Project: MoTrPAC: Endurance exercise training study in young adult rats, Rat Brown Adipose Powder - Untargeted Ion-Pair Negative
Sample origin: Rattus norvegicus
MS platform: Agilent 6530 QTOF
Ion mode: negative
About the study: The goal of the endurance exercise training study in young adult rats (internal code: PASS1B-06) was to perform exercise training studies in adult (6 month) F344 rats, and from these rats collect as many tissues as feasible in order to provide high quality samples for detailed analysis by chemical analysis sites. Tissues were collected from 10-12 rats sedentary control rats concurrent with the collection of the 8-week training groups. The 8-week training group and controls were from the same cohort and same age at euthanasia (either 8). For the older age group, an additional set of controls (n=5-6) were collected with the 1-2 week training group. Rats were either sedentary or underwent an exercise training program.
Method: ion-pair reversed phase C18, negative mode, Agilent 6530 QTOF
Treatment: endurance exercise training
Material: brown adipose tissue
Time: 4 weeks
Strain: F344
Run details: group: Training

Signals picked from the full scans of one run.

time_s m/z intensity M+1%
427 476.954 2.3e3 -
427 410.931 2.1e3 -
427 490.987 2.1e3 -
428 398.982 9.8e3 -
428 176.989 4.2e3 -
428 334.978 3.6e3 -
428 223.020 3.1e3 -
428 218.007 3.0e3 -
429 1108.118 2.7e3 -
430 1086.138 5.2e3 52
430 229.012 4.2e3 -
430 319.043 4.2e3 -
430 856.097 3.2e3 -
430 178.018 3.0e3 -
430 906.136 2.8e3 -
430 328.937 2.3e3 -
431 892.120 8.6e3 44
431 578.027 4.7e3 -
431 655.994 3.5e3 34
431 774.100 3.2e3 34
431 963.153 3.1e3 39
431 673.596 2.9e3 -
431 952.109 2.3e3 -
432 559.028 4.3e3 59
432 408.012 3.9e3 -
432 60.267 2.1e3 -
434 1013.132 8.8e3 30
434 982.152 4.0e3 36
434 951.606 3.7e3 45
434 943.624 2.3e3 93
434 836.121 2.2e3 -
435 576.031 9.7e3 23
435 638.024 9.3e3 33
435 603.049 6.9e3 19
435 1006.151 6.5e3 -
435 673.093 5.8e3 -
435 700.076 4.3e3 38
435 820.090 4.1e3 -
435 1023.620 3.7e3 77
435 681.077 3.2e3 54
435 960.593 2.9e3 65
436 954.614 7.9e3 68
436 1064.626 5.0e3 79
436 802.030 4.7e3 -
436 962.597 4.0e3 66
436 804.044 3.5e3 -
436 842.073 3.3e3 -
436 766.086 3.1e3 28
436 551.045 3.0e3 -
436 904.581 3.0e3 -
436 800.025 2.9e3 -
436 730.087 2.9e3 43
436 270.933 2.6e3 -
436 1006.652 2.5e3 -
436 965.604 2.4e3 -
436 778.041 2.4e3 60
436 973.588 2.4e3 66
436 902.090 2.2e3 -
436 880.033 2.1e3 -
436 826.108 2.1e3 -
437 726.042 6.7e3 23
437 798.028 2.5e3 -
438 119.948 4.2e3 -
438 442.974 2.2e3 -
439 237.952 3.4e3 -
439 1029.117 2.3e3 -
440 407.023 1.0e4 -
440 219.979 8.2e3 -
440 222.953 4.2e3 -
440 385.040 3.8e3 -
440 502.015 3.2e3 -
440 510.944 2.1e3 -
440 1023.100 2.1e3 -
441 404.048 8.7e3 16
441 426.029 6.4e3 -
441 645.096 6.2e3 -
441 501.960 2.1e3 -
442 344.027 4.6e3 -
442 421.970 4.6e3 -
442 667.079 2.5e3 -
442 201.907 2.4e3 -
443 562.984 3.7e3 -
443 420.018 3.3e3 -
443 508.031 3.2e3 -
443 523.992 2.6e3 -
443 483.964 2.6e3 -
443 319.954 2.5e3 -
443 274.992 2.3e3 -
443 194.939 2.3e3 -
443 419.957 2.2e3 -
444 236.972 7.6e3 -
444 347.012 5.3e3 -
444 434.952 4.4e3 37
444 343.969 3.7e3 -
444 259.022 3.4e3 -
444 600.953 2.7e3 -
444 472.003 2.3e3 -
444 361.921 2.2e3 -
444 669.005 2.1e3 -
445 316.980 8.1e3 -
445 522.968 5.0e3 -
445 117.929 3.6e3 -
445 383.985 3.4e3 -
445 429.011 3.4e3 -
445 622.973 3.2e3 -
445 538.998 3.0e3 -
445 464.990 2.9e3 -
445 558.957 2.7e3 -
445 432.977 2.3e3 -
446 398.983 1.0e4 -
446 498.985 9.4e3 -
446 143.992 9.2e3 -
446 516.957 6.0e3 31
446 440.966 5.6e3 -
446 358.949 5.6e3 -
446 416.981 5.3e3 -
446 176.989 4.3e3 -
446 507.975 3.6e3 -
446 258.992 3.5e3 -
446 540.971 3.4e3 -
446 604.972 2.8e3 -
446 519.932 2.6e3 -
446 458.925 2.5e3 -
446 382.995 2.4e3 -
446 364.964 2.3e3 -
446 514.977 2.1e3 -
447 598.959 5.6e3 -
447 540.967 3.8e3 -
447 446.965 2.8e3 -
447 350.979 2.5e3 -
447 628.991 2.5e3 -
447 436.949 2.4e3 -
447 310.203 2.3e3 -
447 490.995 2.2e3 -
448 587.004 6.6e3 21
448 394.961 2.1e3 -
449 469.962 2.1e3 -
450 349.012 5.5e3 -
450 466.990 5.0e3 -
450 442.974 3.9e3 -
450 476.964 2.6e3 -
451 187.982 8.6e3 -
451 425.001 6.9e3 -
451 157.012 5.1e3 -
451 85.028 3.9e3 -
451 360.969 3.8e3 -
451 271.012 3.8e3 -
451 288.985 2.8e3 -
451 642.947 2.6e3 -
451 550.992 2.3e3 -
451 484.967 2.2e3 -
452 113.023 8.2e3 -
452 189.009 7.5e3 -
452 342.997 7.0e3 -
452 474.969 6.0e3 -
452 437.005 5.3e3 -
452 475.002 5.1e3 -
452 468.988 5.1e3 -
452 87.010 4.8e3 -
452 115.997 4.5e3 -
452 384.989 3.7e3 -
452 283.007 3.4e3 -
452 452.983 2.9e3 -
452 343.028 2.7e3 -
452 75.009 2.5e3 -
452 1024.008 2.5e3 -
452 565.975 2.3e3 -
452 376.989 2.3e3 -
452 195.026 2.3e3 -
452 404.961 2.3e3 -
452 460.971 2.2e3 -
452 560.950 2.2e3 -
453 185.007 4.9e3 -
453 431.010 4.6e3 -
453 439.981 4.5e3 -
453 476.105 4.4e3 -
453 524.973 3.7e3 -
453 548.993 3.5e3 -
453 486.963 2.8e3 -
453 584.979 2.6e3 -
453 160.963 2.6e3 -
453 348.969 2.4e3 -
454 311.015 9.1e3 -
454 313.990 5.5e3 -
454 432.112 4.8e3 20
454 435.087 3.9e3 -
454 320.094 3.6e3 -
454 459.027 3.0e3 -
454 342.076 2.8e3 -
454 330.952 2.1e3 -
454 236.948 2.1e3 -
455 415.001 4.3e3 -
455 490.988 3.9e3 36
455 572.989 3.6e3 -
455 476.139 2.4e3 -
455 254.967 2.4e3 -
455 392.139 2.2e3 -
456 332.997 2.9e3 -
456 640.955 2.3e3 -
457 443.939 2.5e3 -
457 254.964 2.1e3 -
458 374.993 7.9e3 17
458 372.171 5.7e3 30
458 119.948 3.6e3 -
458 363.007 2.5e3 -
459 425.973 5.3e3 -
459 522.969 4.8e3 -
459 545.014 3.4e3 -
459 185.044 3.0e3 -
459 484.981 2.6e3 -
459 199.024 2.5e3 -
459 536.177 2.5e3 -
459 292.993 2.4e3 -
459 341.997 2.2e3 -
459 510.943 2.2e3 -
459 368.978 2.2e3 -
459 374.929 2.2e3 -
459 388.028 2.2e3 -
459 525.950 2.1e3 -
459 499.985 2.1e3 -
460 456.995 5.1e3 -
460 277.182 2.9e3 -
460 628.992 2.9e3 -
460 518.953 2.6e3 -
460 520.979 2.4e3 -
460 578.166 2.1e3 -
460 370.936 2.1e3 -
461 100.935 6.4e3 -
461 223.021 6.1e3 -
461 562.987 3.3e3 -
461 300.010 3.1e3 -
461 465.987 3.0e3 -
461 472.146 2.9e3 -
461 438.990 2.8e3 -
461 401.962 2.6e3 -
461 680.963 2.5e3 -
461 364.963 2.5e3 -
461 319.957 2.4e3 -
461 600.955 2.3e3 -
461 119.036 2.3e3 -
462 358.951 4.7e3 -
462 390.144 4.2e3 -
462 258.992 3.9e3 -
462 299.160 3.4e3 -
462 382.988 3.1e3 -
462 604.971 3.0e3 43
462 215.923 2.9e3 -
462 261.030 2.6e3 -
462 103.041 2.4e3 -
462 368.154 2.4e3 -
462 554.148 2.2e3 -
463 219.979 8.4e3 -
463 296.185 7.4e3 -
463 115.921 6.8e3 -
463 587.004 6.5e3 20
463 580.987 6.4e3 24
463 454.174 5.8e3 23
463 469.029 5.7e3 -
463 347.013 5.0e3 -
463 540.971 3.8e3 -
463 378.189 3.6e3 -
463 99.927 3.5e3 -
463 669.005 3.1e3 -
463 388.036 2.8e3 -
463 460.191 2.7e3 -
463 116.973 2.6e3 -
463 457.149 2.6e3 39
463 426.019 2.5e3 -
463 638.969 2.3e3 -
463 564.977 2.2e3 -
463 593.022 2.2e3 -
463 496.162 2.1e3 -
463 277.028 2.1e3 -
464 143.992 1.0e4 -
464 480.986 9.1e3 24
464 440.967 5.6e3 34
464 343.970 4.2e3 -
464 282.959 4.0e3 -
464 400.985 4.0e3 -
464 507.978 3.9e3 -
464 511.017 3.8e3 -
464 407.018 3.6e3 -
464 546.991 3.6e3 -
464 556.971 3.5e3 -
464 318.978 3.4e3 -
464 343.033 3.3e3 -
464 464.994 3.2e3 -
464 622.973 3.1e3 -
464 662.989 2.9e3 -
464 501.961 2.2e3 -
464 402.973 2.1e3 -
465 589.980 3.0e3 -
465 489.026 2.9e3 -
465 409.992 2.6e3 -
466 259.023 7.1e3 -
466 358.946 4.9e3 -
466 301.982 3.8e3 -
466 483.964 2.7e3 -
467 276.942 5.7e3 -
467 383.985 4.7e3 -
467 343.998 3.3e3 -
467 319.954 3.1e3 -
467 390.001 2.7e3 -
468 200.955 4.5e3 -
468 401.956 2.5e3 -
469 360.972 3.7e3 -
469 279.917 3.1e3 -
469 512.969 2.7e3 -
469 285.933 2.3e3 -
469 348.964 2.3e3 -
470 96.970 8.4e3 -
470 168.992 5.7e3 -
470 253.969 5.0e3 -
470 338.990 3.5e3 -
470 250.994 2.7e3 -
471 352.245 2.1e3 -
472 161.914 2.8e3 -
473 515.008 1.0e4 18
473 78.960 5.0e3 -
473 861.025 4.6e3 -
473 599.985 3.2e3 -
473 583.059 2.8e3 -
473 946.004 2.2e3 -
474 386.024 8.9e3 -
474 503.000 8.2e3 17
474 839.041 7.2e3 35
474 438.970 6.1e3 -
474 1009.048 4.7e3 39
474 449.058 4.1e3 -
474 441.945 4.1e3 -
474 1185.055 4.0e3 -
474 508.950 3.6e3 -
474 509.018 3.5e3 25
474 685.014 3.2e3 -
474 1031.027 3.2e3 -
474 511.036 3.2e3 -
474 1163.077 3.0e3 -
474 789.003 2.9e3 -
474 769.989 2.9e3 38
474 526.924 2.5e3 -
474 520.975 2.5e3 -
474 768.969 2.1e3 -
475 423.971 8.6e3 27
475 486.967 8.0e3 13
475 748.007 6.6e3 35
475 1100.042 4.5e3 46
475 691.029 4.4e3 34
475 280.023 4.2e3 -
475 505.975 4.1e3 29
475 767.021 3.8e3 -
475 302.002 3.6e3 -
475 211.001 3.6e3 -
475 832.983 3.3e3 -
475 442.987 3.2e3 -
475 1094.025 3.2e3 52
475 523.947 3.0e3 -
475 511.992 2.7e3 -
475 661.082 2.3e3 -
475 1116.006 2.2e3 -
475 542.955 2.1e3 -
476 524.982 3.1e3 24
476 527.960 2.6e3 -
477 577.962 3.2e3 -
477 571.946 2.1e3 -
480 979.948 7.7e3 30
480 708.019 4.4e3 35
480 693.010 3.5e3 -
481 1034.061 3.3e3 54
481 222.937 2.6e3 -
481 1056.041 2.4e3 -
481 1071.050 2.1e3 -
482 832.009 8.9e3 -
482 717.019 4.9e3 -
482 447.998 4.8e3 -
482 1102.031 4.3e3 -
482 447.951 2.6e3 -
482 453.968 2.3e3 -
482 1060.077 2.1e3 -
485 832.068 8.2e3 -
485 462.998 4.3e3 -
485 532.008 4.2e3 -
485 911.029 2.3e3 -
486 525.989 4.4e3 -
487 408.007 2.7e3 -
489 217.003 8.9e3 -
489 381.009 3.8e3 -
489 234.976 3.5e3 -
490 463.010 3.0e3 -
492 214.181 5.0e3 -
492 222.952 4.2e3 -
493 219.978 5.6e3 -
493 243.900 2.7e3 -
493 301.980 2.6e3 -
495 306.051 2.6e3 -
497 161.914 4.3e3 -
498 383.984 2.6e3 -
499 299.006 4.3e3 -
500 134.047 2.2e3 -
501 225.927 5.8e3 -
503 434.072 2.9e3 -
